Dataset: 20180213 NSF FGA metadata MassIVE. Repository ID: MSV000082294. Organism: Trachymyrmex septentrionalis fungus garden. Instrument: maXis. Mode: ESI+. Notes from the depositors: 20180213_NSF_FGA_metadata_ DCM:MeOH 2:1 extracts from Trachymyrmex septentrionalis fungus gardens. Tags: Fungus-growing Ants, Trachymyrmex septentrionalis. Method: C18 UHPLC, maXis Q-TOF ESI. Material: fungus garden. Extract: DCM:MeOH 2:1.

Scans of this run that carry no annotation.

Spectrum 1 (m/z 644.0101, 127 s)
202.0993 : 134
209.9752 : 78
288.8855 : 107
290.9943 : 136
305.0368 : 165
354.0982 : 77
417.0390 : 121
435.9903 : 115
454.0502 : 69
458.0036 : 69
461.1339 : 74
500.0121 : 70
518.0000 : 70
524.9412 : 120
538.1263 : 56
540.0280 : 107
541.9982 : 46
546.2524 : 70
562.0004 : 99
582.0242 : 144
602.0219 : 436
602.0974 : 134
603.0214 : 206
603.9583 : 75
619.9697 : 107
637.9756 : 113
641.5010 : 107
644.0054 : 999

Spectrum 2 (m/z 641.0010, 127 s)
202.9693 : 43
245.1080 : 36
266.9251 : 59
275.0876 : 62
359.0620 : 77
366.9330 : 52
419.0091 : 42
428.2241 : 75
442.7132 : 48
442.9685 : 86
455.9777 : 55
465.1646 : 65
477.9877 : 57
485.0467 : 62
501.9794 : 44
511.0685 : 46
517.9993 : 72
519.9072 : 61
523.9253 : 60
538.0231 : 36
580.0626 : 43
582.0505 : 49
583.0051 : 32
601.1442 : 70
602.0229 : 999
603.0203 : 133
604.0409 : 88
632.1550 : 36
633.0140 : 73
638.3362 : 84

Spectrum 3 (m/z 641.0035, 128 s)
287.0709 : 151
360.1618 : 83
377.1213 : 136
382.1150 : 159
383.0163 : 134
414.9578 : 157
438.3395 : 260
449.9415 : 151
452.8371 : 55
466.0306 : 138
477.8968 : 87
477.9991 : 96
492.8418 : 199
496.0013 : 108
517.9780 : 145
518.0183 : 124
540.0119 : 87
540.9654 : 96
571.2234 : 138
583.0187 : 163
598.1475 : 87
602.0221 : 999
603.0244 : 112
604.0248 : 88
619.9697 : 51
622.0237 : 120
623.0543 : 75

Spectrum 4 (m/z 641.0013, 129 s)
237.1148 : 166
254.1103 : 111
302.9614 : 76
346.9125 : 269
354.9709 : 103
390.0047 : 105
390.8107 : 134
419.7586 : 144
435.9870 : 148
455.9880 : 113
460.8756 : 185
496.0085 : 107
510.8300 : 144
511.9772 : 82
513.3262 : 80
518.0024 : 206
538.0044 : 232
539.9900 : 134
542.9855 : 123
577.7957 : 86
581.9136 : 148
582.0142 : 204
601.9422 : 169
602.0136 : 999
602.0701 : 199
603.0026 : 195
603.0456 : 232
604.0423 : 156
605.0300 : 134
605.3960 : 60
613.2242 : 185
622.0416 : 66

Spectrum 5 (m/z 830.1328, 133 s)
207.0968 : 296
209.1140 : 739
211.1286 : 268
213.0785 : 88
213.0972 : 57
240.9573 : 98
327.1869 : 136
336.0230 : 121
354.9015 : 79
364.2794 : 107
503.9676 : 132
517.1869 : 129
521.5277 : 65
534.0319 : 50
544.8539 : 93
553.0834 : 56
558.0768 : 73
563.0860 : 118
605.1628 : 56
612.6348 : 42
622.0259 : 297
641.0183 : 79
643.8839 : 54
643.9565 : 93
644.0116 : 999
645.0283 : 65
645.3201 : 94
646.0297 : 76
671.0143 : 113
684.7554 : 46
684.9837 : 90
706.0094 : 76
730.0270 : 96
750.0092 : 107

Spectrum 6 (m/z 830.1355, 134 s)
207.0984 : 211
209.1135 : 999
211.1326 : 114
225.0391 : 111
233.0389 : 125
239.1469 : 82
347.9305 : 73
367.0413 : 111
375.0922 : 55
378.9309 : 83
428.1371 : 120
450.0960 : 61
458.2575 : 42
464.4064 : 37
464.4518 : 36
473.2414 : 95
493.9294 : 73
495.1519 : 108
498.1168 : 90
500.8054 : 82
516.1379 : 59
517.8963 : 65
571.0739 : 63
581.6771 : 36
584.2056 : 45
587.0327 : 87
635.3930 : 61
639.6786 : 46
644.0117 : 675
644.1382 : 67
645.0016 : 141
647.0232 : 74
703.3030 : 42
705.9908 : 58
802.5735 : 63
826.9978 : 70

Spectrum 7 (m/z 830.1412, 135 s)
205.0748 : 97
207.1024 : 100
209.0761 : 59
209.1148 : 999
209.9412 : 58
210.1205 : 146
213.1118 : 71
226.0020 : 58
227.1243 : 62
228.1249 : 79
243.9442 : 36
275.0725 : 65
278.0605 : 63
293.1354 : 76
349.0167 : 62
357.9416 : 71
392.0814 : 79
408.0198 : 52
413.8473 : 55
431.1321 : 99
462.1181 : 72
553.0576 : 52
585.0293 : 131
586.7908 : 55
590.9465 : 67
622.0299 : 58
644.0103 : 990
645.0086 : 143
675.6688 : 77
681.9536 : 59
739.9562 : 79
764.0519 : 77
792.9749 : 54
794.2438 : 60

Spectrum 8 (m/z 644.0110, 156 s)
149.0527 : 172
167.0666 : 154
169.0844 : 126
197.9781 : 149
226.9870 : 213
238.0126 : 140
240.1254 : 103
255.0472 : 133
281.1325 : 122
306.1289 : 168
312.9877 : 119
315.0687 : 106
320.9092 : 112
335.0911 : 112
348.0887 : 110
375.1740 : 120
383.0695 : 136
396.0967 : 128
405.0517 : 110
441.1758 : 112
455.9964 : 236
540.0367 : 158
565.2865 : 172
582.0245 : 166
584.0591 : 145
585.2139 : 122
599.9528 : 156
602.0267 : 999
602.1791 : 142
603.0416 : 138
619.9673 : 110
622.0266 : 120
630.2070 : 105
639.9891 : 200
640.9910 : 149
644.0133 : 225

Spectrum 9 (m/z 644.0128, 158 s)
236.9397 : 126
246.0676 : 138
251.0924 : 149
261.0463 : 109
267.9442 : 155
279.1179 : 149
284.1133 : 134
290.9953 : 117
303.0378 : 105
358.9933 : 98
367.0071 : 96
378.9602 : 90
379.1974 : 119
400.1541 : 94
411.1297 : 117
461.1981 : 157
474.3535 : 103
475.0266 : 138
503.1233 : 136
515.1132 : 109
538.0132 : 153
539.8189 : 100
541.0463 : 122
541.9921 : 100
542.0192 : 113
561.9933 : 88
564.0295 : 138
582.0377 : 151
599.9843 : 119
601.9286 : 103
602.0132 : 999
604.0226 : 130
606.5661 : 86
637.9811 : 172
639.9719 : 184
644.0147 : 255

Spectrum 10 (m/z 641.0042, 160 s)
175.0291 : 97
205.1566 : 127
233.0504 : 105
249.9651 : 190
254.0022 : 100
272.0946 : 124
273.0652 : 68
289.1038 : 64
317.9826 : 191
324.1562 : 97
325.1567 : 98
348.9688 : 88
351.9984 : 122
365.1327 : 93
387.1424 : 114
438.1098 : 148
451.1072 : 93
453.9174 : 98
455.9708 : 77
477.9813 : 74
485.6674 : 69
503.0650 : 63
541.9353 : 66
567.2626 : 111
568.2868 : 74
582.0303 : 116
601.9135 : 148
601.9528 : 132
602.0212 : 999
603.0280 : 190
603.5923 : 101
617.9327 : 132
623.6514 : 87
641.0021 : 167

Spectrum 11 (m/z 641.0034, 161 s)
125.0595 : 166
156.0747 : 121
298.0396 : 77
303.0757 : 182
323.1702 : 139
332.9992 : 83
337.1534 : 117
338.9931 : 49
351.1832 : 162
354.9420 : 189
366.9286 : 139
367.1131 : 95
380.1367 : 108
390.0347 : 189
439.6533 : 119
455.9874 : 144
473.1222 : 117
482.0066 : 99
493.1969 : 49
497.9836 : 153
503.9860 : 63
505.1060 : 92
510.1367 : 72
517.9996 : 86
528.2238 : 54
539.0506 : 76
540.0010 : 234
601.9525 : 83
602.0191 : 999
602.2621 : 166
602.7733 : 106
602.9460 : 76
603.0081 : 212
603.0919 : 119
622.0257 : 151
641.0106 : 581

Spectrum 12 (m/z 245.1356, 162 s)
98.0952 : 105
109.0616 : 127
136.0417 : 175
143.0621 : 98
145.0629 : 118
196.0849 : 130
198.9843 : 139
202.0993 : 119
213.0564 : 139
219.0477 : 108
221.0474 : 51
231.0361 : 50
245.1340 : 999
